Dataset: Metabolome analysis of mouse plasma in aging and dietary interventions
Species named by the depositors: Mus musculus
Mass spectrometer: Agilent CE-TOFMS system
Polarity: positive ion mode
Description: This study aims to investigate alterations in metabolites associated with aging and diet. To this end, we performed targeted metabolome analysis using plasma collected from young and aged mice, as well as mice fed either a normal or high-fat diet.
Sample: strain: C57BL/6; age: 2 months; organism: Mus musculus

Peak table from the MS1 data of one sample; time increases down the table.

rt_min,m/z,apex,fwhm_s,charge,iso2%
25.18,65.902,9.8e3,5,-,-
25.18,67.252,2.8e3,5,-,-
25.19,162.995,3.5e3,7,-,-
25.19,487.358,3.1e3,113,-,-
25.19,223.102,2.3e3,44,-,-
25.20,65.991,8.6e3,5,-,-
25.20,66.277,7.0e3,4,-,-
25.24,116.986,5.2e3,8,-,-
25.24,182.033,3.0e3,13,-,-
25.24,117.010,2.8e3,4,-,-
25.27,66.973,3.2e3,3,-,-
25.29,67.493,2.3e3,5,-,-
25.31,203.078,3.2e3,161,-,-
25.31,165.008,2.9e3,49,-,-
25.31,68.072,2.8e3,9,-,-
25.32,66.549,4.9e3,3,-,-
25.34,135.028,3.5e3,21,-,-
25.35,66.019,8.5e3,6,-,-
25.38,66.841,3.4e3,5,-,-
25.40,69.000,4.9e3,5,-,-
25.40,64.923,2.3e3,6,-,-
25.42,64.951,2.4e3,7,-,-
25.43,116.986,5.6e3,11,-,-
25.43,107.072,3.1e3,6,-,-
25.44,116.996,5.6e3,11,-,-
25.45,83.149,2.5e3,13,-,-
25.45,67.427,2.3e3,6,-,-
25.47,65.968,8.9e3,6,-,-
25.47,65.996,8.9e3,5,-,-
25.47,107.069,3.1e3,3,-,-
25.48,66.352,6.1e3,7,-,-
25.48,87.081,2.7e3,38,-,-
25.48,197.224,2.2e3,5,-,-
25.49,51.106,2.3e3,81,-,-
25.51,297.245,2.8e3,23,-,-
25.52,66.196,9.7e3,7,-,-
25.52,385.298,2.3e3,7,-,-
25.58,66.024,8.5e3,15,-,-
25.59,151.094,4.6e3,25,-,-
25.59,66.700,4.0e3,7,-,-
